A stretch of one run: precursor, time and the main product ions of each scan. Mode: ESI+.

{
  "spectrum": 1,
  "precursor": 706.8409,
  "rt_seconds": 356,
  "peakList": [[398.335, 34], [399.336, 10], [560.334, 100], [561.330, 38], [562.320, 6]]
}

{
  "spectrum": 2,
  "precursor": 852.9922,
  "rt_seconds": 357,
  "peakList": [[398.321, 25], [399.327, 5], [706.430, 100], [707.400, 50], [708.351, 15]]
}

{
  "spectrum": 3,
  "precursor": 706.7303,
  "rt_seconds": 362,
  "peakList": [[398.337, 34], [399.355, 8], [560.350, 100], [561.316, 36], [562.334, 7]]
}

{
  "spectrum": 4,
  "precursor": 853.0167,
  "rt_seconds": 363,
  "peakList": [[398.325, 21], [399.331, 7], [706.414, 100], [707.404, 43], [708.407, 9], [850.499, 8]]
}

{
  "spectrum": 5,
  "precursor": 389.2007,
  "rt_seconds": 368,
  "peakList": [[152.015, 10], [196.959, 10], [237.105, 12], [279.239, 10], [289.041, 18], [324.146, 9], [329.138, 19], [341.977, 23], [345.209, 10], [351.183, 66], [352.119, 40], [354.275, 15], [360.167, 15], [369.222, 28], [369.666, 9], [370.199, 100], [371.145, 63], [372.221, 21]]
}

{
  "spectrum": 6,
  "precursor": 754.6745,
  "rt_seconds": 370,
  "peakList": [[357.022, 7], [389.105, 100], [435.148, 8], [532.006, 6], [655.102, 7], [664.960, 9], [677.339, 6], [690.008, 11], [696.368, 7], [699.928, 7], [708.450, 8], [716.977, 7], [722.405, 7], [729.960, 7], [734.401, 7], [735.055, 15], [735.296, 8], [752.245, 8]]
}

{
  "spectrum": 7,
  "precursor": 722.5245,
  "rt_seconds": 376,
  "peakList": [[412.386, 12], [413.323, 4], [574.398, 31], [575.355, 18], [576.345, 6], [720.455, 100]]
}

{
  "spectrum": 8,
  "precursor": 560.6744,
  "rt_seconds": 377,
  "peakList": [[258.101, 4], [319.078, 5], [356.991, 5], [366.292, 12], [380.306, 27], [381.360, 11], [398.352, 100], [399.265, 20], [458.178, 6], [487.724, 5], [514.271, 5], [526.200, 5], [531.070, 5], [541.123, 6], [542.214, 16], [543.103, 8], [544.135, 6], [545.177, 7]]
}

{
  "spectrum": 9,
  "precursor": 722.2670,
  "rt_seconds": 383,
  "peakList": [[204.140, 11], [380.301, 8], [412.258, 7], [412.493, 6], [574.313, 17], [575.354, 7], [576.346, 13], [579.208, 19], [648.840, 5], [662.357, 4], [690.355, 75], [691.376, 28], [692.406, 10], [704.398, 100], [705.386, 69], [706.331, 11], [720.413, 48]]
}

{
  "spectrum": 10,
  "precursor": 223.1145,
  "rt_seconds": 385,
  "peakList": [[117.112, 10], [121.073, 10], [133.053, 18], [135.065, 13], [147.125, 29], [161.102, 34], [162.145, 11], [163.094, 26], [165.037, 17], [172.946, 10], [175.029, 14], [177.158, 16], [179.151, 10], [181.137, 100], [183.086, 25], [203.147, 65], [204.055, 9], [205.054, 74]]
}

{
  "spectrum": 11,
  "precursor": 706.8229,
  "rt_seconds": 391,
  "peakList": [[398.336, 29], [399.341, 10], [560.371, 100], [561.393, 40], [562.352, 9]]
}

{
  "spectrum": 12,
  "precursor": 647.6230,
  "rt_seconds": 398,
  "peakList": [[465.334, 8], [466.246, 5], [557.297, 28], [558.306, 9], [575.312, 6], [583.211, 35], [584.235, 35], [585.262, 23], [586.186, 88], [601.297, 15], [602.353, 7], [603.279, 100], [604.272, 35], [611.291, 13], [619.302, 16], [620.311, 7], [629.299, 90], [630.302, 23]]
}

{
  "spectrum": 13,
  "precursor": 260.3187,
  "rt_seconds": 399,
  "peakList": [[131.115, 4], [147.147, 7], [170.019, 5], [171.115, 7], [185.084, 6], [189.115, 6], [201.007, 9], [203.179, 5], [204.009, 72], [204.962, 4], [213.006, 7], [221.984, 100], [235.751, 14], [241.258, 6], [242.047, 15], [243.214, 5]]
}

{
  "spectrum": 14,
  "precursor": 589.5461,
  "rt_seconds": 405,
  "peakList": [[181.152, 12], [209.110, 23], [268.116, 14], [294.106, 5], [322.136, 100], [323.145, 19], [381.177, 22], [382.251, 5], [393.184, 68], [394.192, 8], [476.192, 8]]
}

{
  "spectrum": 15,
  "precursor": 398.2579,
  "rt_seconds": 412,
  "peakList": [[126.130, 43], [128.991, 36], [157.090, 77], [159.078, 24], [169.136, 35], [171.051, 41], [238.040, 25], [242.022, 26], [253.185, 67], [254.192, 35], [327.217, 39], [327.356, 27], [328.232, 25], [354.384, 30], [355.291, 28], [382.283, 63], [383.208, 33], [396.282, 100]]
}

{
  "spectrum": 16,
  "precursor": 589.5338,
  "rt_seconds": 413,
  "peakList": [[181.105, 20], [209.093, 24], [268.103, 12], [294.156, 11], [322.136, 100], [323.136, 16], [381.163, 17], [382.171, 5], [393.163, 71], [394.202, 9], [461.247, 6], [498.138, 5], [506.284, 6], [571.200, 6], [572.341, 5]]
}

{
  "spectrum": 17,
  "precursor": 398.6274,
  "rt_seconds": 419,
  "peakList": [[142.135, 35], [157.108, 53], [159.156, 26], [171.124, 37], [185.113, 26], [186.006, 34], [197.213, 26], [225.079, 24], [233.078, 27], [253.196, 51], [327.316, 100], [361.317, 29], [370.151, 35], [380.333, 20], [381.215, 49], [382.249, 50], [383.348, 34], [391.084, 22]]
}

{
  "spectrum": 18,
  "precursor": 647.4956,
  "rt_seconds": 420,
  "peakList": [[500.272, 6], [506.284, 7], [557.295, 22], [558.288, 8], [575.263, 5], [585.302, 19], [586.294, 4], [601.342, 15], [602.394, 6], [603.281, 100], [604.286, 38], [605.266, 9], [611.282, 12], [619.330, 14], [620.264, 4], [629.293, 72], [630.243, 22], [631.263, 7]]
}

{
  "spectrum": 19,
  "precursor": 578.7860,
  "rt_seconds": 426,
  "peakList": [[249.978, 33], [277.171, 27], [293.209, 40], [311.215, 38], [359.214, 45], [377.219, 73], [395.232, 24], [406.172, 23], [442.215, 38], [460.135, 24], [498.295, 46], [506.174, 32], [523.953, 21], [524.261, 62], [525.267, 45], [542.258, 100], [543.288, 43], [560.275, 49]]
}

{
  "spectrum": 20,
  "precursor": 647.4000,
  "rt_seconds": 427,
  "peakList": [[412.226, 9], [467.300, 14], [500.307, 6], [557.321, 30], [558.291, 13], [575.340, 8], [583.318, 8], [585.273, 22], [601.332, 22], [602.415, 7], [603.273, 100], [604.270, 26], [619.339, 23], [627.253, 7], [628.211, 7], [629.288, 76], [630.266, 26], [631.291, 15]]
}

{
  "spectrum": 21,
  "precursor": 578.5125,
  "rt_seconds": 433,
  "peakList": [[250.200, 11], [322.205, 21], [359.228, 15], [393.211, 39], [394.233, 13], [444.322, 11], [464.147, 11], [477.265, 12], [506.281, 100], [507.234, 34], [524.283, 36], [530.938, 13], [542.210, 20], [547.156, 26], [549.245, 14], [559.207, 14], [560.177, 17], [561.261, 13]]
}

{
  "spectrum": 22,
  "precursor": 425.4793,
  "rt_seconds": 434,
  "peakList": [[281.079, 5], [283.160, 14], [299.162, 27], [300.162, 9], [301.155, 34], [302.165, 5], [309.169, 10], [319.181, 6], [323.128, 5], [337.180, 10], [347.215, 5], [349.140, 7], [355.252, 8], [379.265, 10], [389.291, 24], [390.244, 8], [407.251, 100], [408.301, 25]]
}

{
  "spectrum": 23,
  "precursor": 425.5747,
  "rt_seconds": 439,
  "peakList": [[255.124, 7], [267.164, 9], [283.153, 12], [285.150, 19], [299.164, 14], [300.109, 7], [301.134, 30], [302.184, 9], [309.203, 13], [337.232, 14], [379.277, 11], [381.235, 6], [389.264, 26], [391.307, 12], [406.265, 36], [407.264, 100], [408.233, 28], [409.275, 21]]
}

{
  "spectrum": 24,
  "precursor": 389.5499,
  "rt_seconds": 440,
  "peakList": [[140.057, 50], [144.085, 61], [161.102, 22], [184.107, 19], [188.032, 100], [196.093, 36], [203.165, 35], [304.167, 54], [314.153, 28], [328.156, 42], [332.170, 22], [342.196, 22], [344.231, 49], [354.189, 95], [355.163, 22], [360.213, 43], [370.189, 56], [372.149, 81]]
}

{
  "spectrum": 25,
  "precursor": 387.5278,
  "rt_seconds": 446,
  "peakList": [[169.068, 10], [182.069, 11], [184.066, 8], [189.093, 14], [199.108, 15], [225.018, 16], [265.061, 99], [266.064, 24], [311.153, 21], [339.196, 29], [342.181, 26], [344.174, 12], [357.155, 40], [358.160, 10], [359.196, 8], [369.183, 100], [370.169, 38], [371.193, 9]]
}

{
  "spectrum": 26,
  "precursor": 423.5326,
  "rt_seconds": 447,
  "peakList": [[227.158, 10], [255.111, 17], [257.074, 10], [281.128, 17], [283.215, 11], [297.179, 17], [299.151, 14], [321.120, 15], [353.247, 10], [362.259, 10], [363.138, 16], [377.242, 14], [387.250, 21], [395.230, 17], [404.247, 34], [405.203, 100], [406.198, 36], [407.285, 23]]
}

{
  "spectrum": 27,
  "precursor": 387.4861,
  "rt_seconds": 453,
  "peakList": [[184.059, 8], [199.104, 15], [244.106, 6], [265.078, 53], [266.032, 11], [311.269, 13], [339.109, 7], [342.161, 18], [343.223, 6], [344.148, 8], [345.161, 6], [357.147, 18], [358.202, 17], [359.262, 16], [365.139, 6], [368.233, 15], [369.188, 100], [370.212, 33]]
}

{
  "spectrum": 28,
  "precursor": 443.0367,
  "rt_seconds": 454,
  "peakList": [[237.141, 4], [247.121, 4], [255.169, 7], [265.129, 10], [283.140, 17], [299.133, 10], [301.134, 100], [302.124, 14], [317.114, 7], [319.078, 6], [405.253, 8], [407.288, 15], [408.213, 4], [423.243, 15], [424.278, 7], [425.305, 16], [426.265, 6]]
}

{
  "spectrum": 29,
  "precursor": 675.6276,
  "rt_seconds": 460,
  "peakList": [[528.346, 7], [534.346, 5], [585.352, 20], [586.351, 7], [603.349, 10], [613.318, 14], [614.326, 6], [629.401, 16], [630.298, 8], [631.347, 100], [632.311, 35], [633.208, 5], [639.318, 10], [640.306, 5], [647.370, 11], [656.256, 5], [657.297, 57], [658.317, 26]]
}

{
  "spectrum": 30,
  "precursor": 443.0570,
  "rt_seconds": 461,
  "peakList": [[179.099, 9], [221.142, 15], [257.202, 10], [275.177, 98], [276.194, 19], [277.174, 7], [283.081, 15], [299.162, 9], [301.146, 41], [302.153, 9], [335.114, 7], [405.286, 24], [406.287, 8], [407.274, 25], [423.250, 100], [424.248, 40], [425.273, 87], [426.306, 14]]
}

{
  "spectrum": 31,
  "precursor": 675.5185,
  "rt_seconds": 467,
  "peakList": [[556.306, 9], [585.328, 24], [586.306, 7], [603.355, 8], [611.318, 7], [612.316, 8], [613.326, 13], [614.333, 6], [629.278, 11], [630.396, 46], [631.320, 100], [632.274, 24], [633.292, 9], [639.336, 10], [647.369, 11], [656.334, 14], [657.329, 56], [658.313, 26]]
}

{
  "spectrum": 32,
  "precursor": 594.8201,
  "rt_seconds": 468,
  "peakList": [[333.233, 16], [393.269, 35], [394.273, 8], [417.267, 10], [418.238, 4], [434.262, 5], [477.283, 100], [478.235, 27], [479.201, 4], [534.228, 9]]
}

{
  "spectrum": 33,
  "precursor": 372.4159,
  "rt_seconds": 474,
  "peakList": [[126.061, 8], [144.077, 22], [184.114, 43], [185.056, 7], [188.069, 5], [198.180, 4], [200.053, 7], [210.087, 6], [211.182, 5], [304.104, 5], [324.240, 5], [328.133, 4], [336.167, 5], [344.192, 56], [345.193, 11], [354.187, 100], [355.198, 26]]
}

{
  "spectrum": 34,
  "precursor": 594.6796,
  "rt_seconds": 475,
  "peakList": [[333.254, 16], [375.170, 5], [391.238, 8], [393.254, 43], [394.296, 9], [413.346, 5], [417.245, 8], [418.219, 6], [459.244, 6], [477.235, 100], [478.214, 21], [479.101, 9], [505.254, 11], [506.254, 8], [533.269, 4], [534.242, 4], [575.207, 5]]
}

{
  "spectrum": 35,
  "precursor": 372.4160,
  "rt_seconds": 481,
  "peakList": [[140.068, 7], [144.114, 13], [166.141, 6], [173.115, 6], [184.084, 33], [186.105, 5], [187.139, 13], [188.019, 30], [200.060, 7], [201.151, 5], [304.124, 37], [305.097, 8], [326.170, 7], [336.155, 12], [344.169, 94], [345.181, 22], [354.176, 100], [355.207, 25]]
}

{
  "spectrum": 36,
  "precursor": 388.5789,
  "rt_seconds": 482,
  "peakList": [[177.116, 19], [178.144, 5], [184.048, 5], [188.015, 16], [219.148, 100], [220.123, 11], [245.106, 7], [342.203, 11], [344.194, 4], [354.165, 6], [370.141, 13], [371.209, 7], [372.145, 5]]
}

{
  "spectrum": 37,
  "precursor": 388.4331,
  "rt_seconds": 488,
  "peakList": [[140.047, 4], [177.132, 28], [187.996, 21], [219.151, 100], [245.192, 9], [263.107, 5], [277.164, 5], [342.158, 32], [343.188, 4], [352.095, 4], [358.208, 11], [360.172, 13], [361.136, 5], [369.252, 17], [370.182, 45], [371.196, 14]]
}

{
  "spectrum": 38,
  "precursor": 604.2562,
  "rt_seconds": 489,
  "peakList": [[290.079, 33], [316.177, 18], [361.208, 24], [379.223, 26], [393.269, 21], [462.236, 32], [480.277, 20], [482.292, 19], [508.257, 76], [511.942, 21], [526.292, 90], [527.202, 18], [544.253, 100], [545.279, 40], [584.922, 19], [585.303, 19], [586.235, 90], [587.220, 35]]
}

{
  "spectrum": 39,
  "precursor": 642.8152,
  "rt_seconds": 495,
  "peakList": [[333.232, 10], [391.309, 5], [393.250, 33], [394.262, 7], [417.244, 13], [418.237, 4], [459.266, 5], [477.255, 100], [478.234, 23], [479.263, 5], [582.247, 7]]
}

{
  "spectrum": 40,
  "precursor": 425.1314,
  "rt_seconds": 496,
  "peakList": [[165.157, 13], [243.113, 10], [261.125, 10], [300.069, 9], [301.146, 12], [317.176, 12], [335.242, 10], [355.214, 10], [366.262, 11], [379.222, 10], [387.252, 26], [388.309, 11], [389.247, 18], [390.149, 9], [405.302, 84], [406.276, 35], [407.214, 100], [408.313, 19]]
}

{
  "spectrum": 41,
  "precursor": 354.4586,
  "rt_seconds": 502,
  "peakList": [[126.031, 20], [144.105, 29], [199.125, 19], [211.166, 100], [212.129, 23], [251.126, 28], [253.152, 19], [279.074, 15], [292.166, 18], [301.119, 19], [305.110, 19], [310.182, 16], [318.119, 16], [319.240, 42], [324.161, 71], [325.184, 13], [336.157, 62], [337.209, 45]]
}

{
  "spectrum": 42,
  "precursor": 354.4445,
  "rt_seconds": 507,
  "peakList": [[126.068, 8], [144.082, 19], [211.143, 48], [251.175, 20], [252.127, 8], [279.180, 17], [280.189, 8], [281.167, 23], [295.126, 14], [296.130, 10], [305.122, 12], [306.137, 9], [308.123, 7], [318.184, 13], [324.163, 61], [325.170, 21], [336.170, 100], [337.145, 23]]
}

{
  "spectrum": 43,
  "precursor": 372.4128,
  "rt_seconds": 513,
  "peakList": [[184.103, 23], [281.155, 9], [285.157, 12], [324.183, 6], [328.162, 17], [336.178, 24], [337.155, 4], [344.184, 12], [354.167, 100], [355.181, 19]]
}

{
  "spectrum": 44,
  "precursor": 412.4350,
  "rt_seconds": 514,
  "peakList": [[186.070, 11], [251.164, 15], [269.167, 36], [283.149, 13], [285.131, 86], [286.113, 100], [287.169, 68], [315.193, 10], [323.068, 10], [351.206, 17], [366.280, 12], [376.263, 16], [382.014, 10], [383.122, 14], [393.203, 67], [393.421, 10], [394.247, 52], [395.283, 99]]
}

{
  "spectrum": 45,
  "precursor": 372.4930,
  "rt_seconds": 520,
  "peakList": [[166.046, 5], [184.101, 19], [253.268, 4], [281.110, 9], [285.123, 14], [314.191, 4], [324.233, 9], [328.200, 25], [330.169, 5], [336.199, 15], [342.151, 6], [344.216, 12], [353.195, 4], [354.179, 100], [355.157, 7]]
}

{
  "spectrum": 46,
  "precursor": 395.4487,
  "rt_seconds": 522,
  "peakList": [[157.057, 10], [227.198, 10], [229.168, 11], [237.189, 8], [253.143, 8], [269.169, 41], [271.283, 9], [295.221, 9], [297.243, 12], [335.074, 8], [335.296, 10], [336.229, 12], [361.994, 9], [366.974, 9], [376.204, 54], [377.351, 100], [378.060, 13], [378.376, 12]]
}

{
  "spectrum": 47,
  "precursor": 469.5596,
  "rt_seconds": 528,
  "peakList": [[173.078, 19], [187.135, 17], [203.123, 60], [204.089, 20], [251.148, 20], [341.146, 16], [353.165, 40], [356.240, 30], [371.200, 98], [372.227, 30], [405.123, 18], [411.207, 17], [425.153, 16], [433.310, 15], [450.282, 100], [451.370, 95], [452.385, 71], [453.259, 41]]
}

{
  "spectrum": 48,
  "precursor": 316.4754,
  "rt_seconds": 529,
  "peakList": [[105.103, 6], [126.049, 13], [138.075, 25], [156.058, 100], [161.137, 13], [280.246, 13], [298.260, 16]]
}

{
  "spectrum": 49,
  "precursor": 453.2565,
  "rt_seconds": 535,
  "peakList": [[175.186, 5], [187.122, 91], [188.147, 24], [197.054, 12], [199.128, 7], [201.171, 5], [212.111, 35], [213.104, 18], [225.139, 10], [226.119, 20], [227.145, 20], [269.166, 6], [283.202, 8], [297.226, 11], [355.219, 100], [356.207, 27], [357.217, 6], [435.319, 6]]
}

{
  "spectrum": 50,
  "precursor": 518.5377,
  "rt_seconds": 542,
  "peakList": [[184.053, 100], [185.044, 4], [500.299, 79], [501.240, 23]]
}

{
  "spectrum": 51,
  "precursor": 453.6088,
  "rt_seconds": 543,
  "peakList": [[173.096, 5], [175.129, 23], [184.063, 7], [187.109, 63], [188.143, 14], [197.019, 11], [201.086, 6], [212.063, 35], [213.125, 8], [225.106, 10], [226.147, 12], [227.136, 19], [297.328, 6], [355.224, 100], [356.188, 20], [434.231, 7], [435.242, 9], [437.279, 7]]
}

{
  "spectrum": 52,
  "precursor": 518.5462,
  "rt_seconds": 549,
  "peakList": [[184.053, 100], [185.045, 7], [500.284, 97], [501.269, 31], [502.309, 7]]
}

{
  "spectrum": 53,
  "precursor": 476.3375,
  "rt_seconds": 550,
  "peakList": [[261.255, 5], [335.263, 51], [336.257, 11], [415.193, 6], [457.310, 10], [458.229, 100], [459.207, 27]]
}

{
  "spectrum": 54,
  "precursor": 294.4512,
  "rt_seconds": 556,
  "peakList": [[100.039, 7], [107.058, 9], [109.071, 27], [123.102, 14], [137.053, 13], [147.096, 32], [149.147, 10], [177.053, 8], [178.115, 7], [193.928, 12], [201.053, 12], [233.119, 21], [235.116, 7], [264.229, 52], [274.237, 10], [275.096, 59], [276.230, 100], [277.183, 16]]
}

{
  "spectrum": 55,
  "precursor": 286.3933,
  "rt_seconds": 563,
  "peakList": [[169.198, 5], [185.067, 6], [190.964, 5], [191.131, 6], [226.238, 100], [227.249, 17], [239.085, 6], [243.052, 14], [257.238, 4], [266.216, 5], [267.182, 17], [268.226, 11], [269.062, 11], [269.239, 4], [278.807, 5]]
}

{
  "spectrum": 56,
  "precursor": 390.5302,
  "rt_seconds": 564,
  "peakList": [[160.050, 21], [179.169, 8], [203.174, 54], [225.109, 15], [231.161, 9], [250.146, 8], [261.109, 17], [265.167, 11], [267.140, 18], [275.174, 8], [279.178, 10], [303.148, 14], [321.154, 20], [358.307, 14], [371.232, 23], [372.307, 17], [373.238, 100], [374.218, 10]]
}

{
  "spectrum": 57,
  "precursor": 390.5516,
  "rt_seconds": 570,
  "peakList": [[147.094, 5], [160.048, 11], [203.159, 50], [231.166, 17], [249.155, 6], [261.216, 10], [267.165, 11], [275.143, 5], [291.173, 5], [319.178, 5], [340.264, 4], [353.201, 11], [354.071, 4], [358.381, 9], [371.262, 100], [372.266, 37], [373.197, 17]]
}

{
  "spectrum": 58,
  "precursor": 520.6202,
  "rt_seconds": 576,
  "peakList": [[184.034, 100], [185.065, 9], [502.317, 80], [503.299, 19]]
}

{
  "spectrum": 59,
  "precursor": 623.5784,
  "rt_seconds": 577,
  "peakList": [[295.084, 12], [313.176, 11], [369.189, 65], [370.116, 12], [423.155, 100], [424.134, 22], [440.840, 15], [441.195, 16], [477.185, 68], [495.243, 62], [496.214, 12], [551.157, 75], [552.298, 14], [569.190, 92], [570.185, 21], [588.228, 11], [605.275, 10], [612.897, 11]]
}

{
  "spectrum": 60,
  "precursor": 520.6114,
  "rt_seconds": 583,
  "peakList": [[184.060, 36], [502.327, 100], [503.304, 28]]
}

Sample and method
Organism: Fungi
MS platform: amaZon X
Preparation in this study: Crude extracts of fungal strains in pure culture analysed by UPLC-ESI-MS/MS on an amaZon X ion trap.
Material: crude extract of pure fungal culture
Method: UPLC-ESI-MS/MS, amaZon X
Setting: root endosphere isolate
Study: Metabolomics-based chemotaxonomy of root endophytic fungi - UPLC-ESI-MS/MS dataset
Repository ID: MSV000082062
